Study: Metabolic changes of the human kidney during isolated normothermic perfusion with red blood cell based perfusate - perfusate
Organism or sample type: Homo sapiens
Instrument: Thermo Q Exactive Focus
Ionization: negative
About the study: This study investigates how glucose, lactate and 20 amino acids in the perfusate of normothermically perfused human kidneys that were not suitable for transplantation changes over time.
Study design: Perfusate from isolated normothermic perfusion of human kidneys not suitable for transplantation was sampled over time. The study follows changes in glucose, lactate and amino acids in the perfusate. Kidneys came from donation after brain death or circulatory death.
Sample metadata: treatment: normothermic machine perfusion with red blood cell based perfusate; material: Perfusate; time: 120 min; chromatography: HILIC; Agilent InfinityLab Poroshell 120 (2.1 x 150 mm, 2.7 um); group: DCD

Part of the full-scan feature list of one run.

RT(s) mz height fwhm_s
19 197.061 2.4e5 1
19 397.108 1.9e5 1
19 289.087 1.8e5 1
19 381.113 1.7e5 1
19 227.071 1.6e5 1
19 243.066 1.6e5 1
19 261.839 1.5e5 1
19 461.669 1.4e5 1
19 149.060 1.4e5 1
19 300.979 1.3e5 1
19 337.905 1.3e5 1
19 498.632 1.2e5 2
19 200.858 9.1e4 2
19 201.849 8.3e4 1
19 113.926 8.2e4 1
19 464.671 8.2e4 2
19 559.595 8.2e4 3
19 100.926 8.2e4 2
19 264.968 7.9e4 1
19 149.024 7.6e4 2
19 239.059 7.3e4 2
19 556.596 7.0e4 2
19 183.005 6.9e4 1
19 315.770 6.5e4 2
19 263.819 6.2e4 2
19 512.641 5.7e4 3
19 585.854 5.5e4 4
19 177.055 5.5e4 1
19 563.594 4.5e4 2
19 140.932 3.9e4 2
19 599.551 2.8e5 2
19 249.970 2.7e5 1
19 256.820 2.6e5 2
19 661.611 2.5e5 1
19 362.743 2.5e5 1
19 438.686 2.5e5 4
19 215.846 2.4e5 4
19 338.761 2.4e5 5
19 200.904 2.4e5 3
19 334.745 2.3e5 4
19 219.175 2.2e5 13
19 662.611 2.2e5 1
19 497.632 2.2e5 2
19 261.819 2.1e5 2
19 360.743 2.1e5 1
19 206.906 2.1e5 3
19 617.554 2.1e5 2
19 203.904 2.1e5 3
19 600.551 2.0e5 2
19 108.423 2.0e5 3
19 259.864 1.8e5 1
19 359.744 1.8e5 2
19 264.821 1.8e5 2
19 462.669 1.7e5 3
19 697.481 1.7e5 2
19 415.696 1.7e5 3
19 258.818 1.6e5 3
19 125.900 1.5e5 3
19 459.669 1.5e5 1
19 356.745 1.4e5 1
19 361.744 1.4e5 1
19 238.815 1.4e5 3
19 198.932 1.4e5 3
19 460.668 1.4e5 2
19 312.790 1.4e5 3
19 200.851 1.3e5 3
19 257.846 1.3e5 4
19 412.715 1.3e5 2
19 360.785 1.2e5 3
19 300.776 1.2e5 2
19 161.108 1.2e5 71
19 614.560 1.1e5 2
19 642.551 1.1e5 1
19 261.861 1.1e5 1
19 138.890 1.1e5 6
19 801.398 1.1e5 1
19 358.743 1.0e5 1
19 597.556 9.4e4 2
19 106.926 8.7e4 2
19 456.671 8.5e4 1
19 560.595 8.4e4 2
19 100.933 8.3e4 2
19 141.924 8.2e4 2
19 187.051 7.6e4 14
19 186.925 7.5e4 1
19 442.701 6.7e4 2
19 562.593 6.6e4 2
19 197.856 6.4e4 3
19 662.518 6.0e4 2
19 458.669 5.6e4 2
19 660.518 5.5e4 1
19 539.611 5.5e4 4
19 297.781 5.3e4 3
19 145.050 5.3e4 3
19 561.594 5.3e4 2
19 436.692 5.0e4 4
19 166.914 4.9e4 3
19 346.992 4.7e4 3
19 638.535 4.3e4 4
19 505.939 4.1e4 4
19 108.922 3.9e4 5
19 155.071 3.6e4 5
19 195.114 3.4e4 9
20 183.097 9.2e4 65
20 538.611 8.7e4 3
20 138.910 7.6e4 9
20 233.826 7.4e4 4
20 520.678 5.0e4 3
20 336.766 3.2e4 5
20 81.046 1.4e5 65
20 125.900 1.3e5 5
20 147.946 8.5e4 5
20 258.864 6.7e4 8
20 127.897 5.7e4 3
20 332.751 3.8e4 4
20 238.913 1.2e5 10
20 96.986 7.3e4 2
20 194.093 6.1e4 70
20 254.852 4.5e4 6
20 149.944 4.1e4 3
20 153.992 3.8e4 18
20 156.057 3.2e4 9
21 392.762 6.2e4 6
21 463.669 2.9e4 3
21 180.078 6.5e4 70
21 209.130 5.6e4 16
21 142.925 5.2e4 9
21 395.756 1.5e5 6
22 396.754 7.1e4 5
22 416.815 6.8e4 9
22 339.761 6.8e4 7
22 417.815 3.5e4 5
22 281.983 3.3e4 7
22 162.934 3.7e4 10
22 122.024 3.1e4 3
23 175.124 7.7e4 73
23 287.082 5.5e4 6
23 112.001 3.1e4 15
23 114.056 3.1e4 49
23 420.753 3.9e4 7
23 210.088 1.6e5 72
23 161.935 1.4e5 12
23 189.140 1.3e5 72
23 162.931 6.1e4 11
23 85.029 4.9e4 56
23 297.828 4.0e4 9
23 216.151 2.9e4 16
24 292.836 2.0e5 12
24 156.921 1.6e5 15
24 116.963 7.3e4 2
25 125.900 4.2e4 13
25 192.078 4.2e4 67
25 317.890 4.0e4 13
27 340.795 1.7e5 19
27 316.890 1.5e5 18
27 338.795 1.2e5 14
27 336.795 6.3e4 19
27 223.872 4.0e4 17
28 337.796 1.0e5 21
28 334.797 9.3e4 21
28 394.867 6.8e4 17
28 342.798 6.6e4 15
28 200.911 3.7e4 13
28 152.035 1.5e5 28
28 339.796 8.0e4 19
28 76.970 6.7e4 70
28 174.887 4.5e4 20
28 264.944 3.9e4 24
29 221.874 5.8e4 16
29 315.893 4.0e4 18
29 143.915 4.9e4 49
29 87.045 2.3e5 56
29 95.980 8.8e4 66
29 194.856 5.3e4 49
29 162.982 5.2e4 68
29 244.897 5.1e4 41
31 196.853 5.8e4 48
31 151.043 3.9e4 45
33 96.986 8.3e4 13
33 238.870 1.1e5 42
33 99.926 3.3e4 15
33 96.977 5.5e4 67
35 83.033 9.5e4 73
37 99.006 1.1e5 65
37 242.873 6.6e4 36
38 236.870 6.0e4 41
38 196.903 1.1e5 40
38 125.900 4.3e4 19
39 237.871 1.1e5 37
39 272.883 5.3e4 35
40 157.006 5.1e4 67
41 154.947 3.5e4 66
42 240.871 1.5e5 40
42 234.872 9.0e4 48
44 192.911 1.3e5 40
44 239.871 6.4e4 37
51 96.986 8.0e4 31
52 134.973 8.6e4 63
53 125.900 3.3e4 6
54 157.976 3.2e4 33
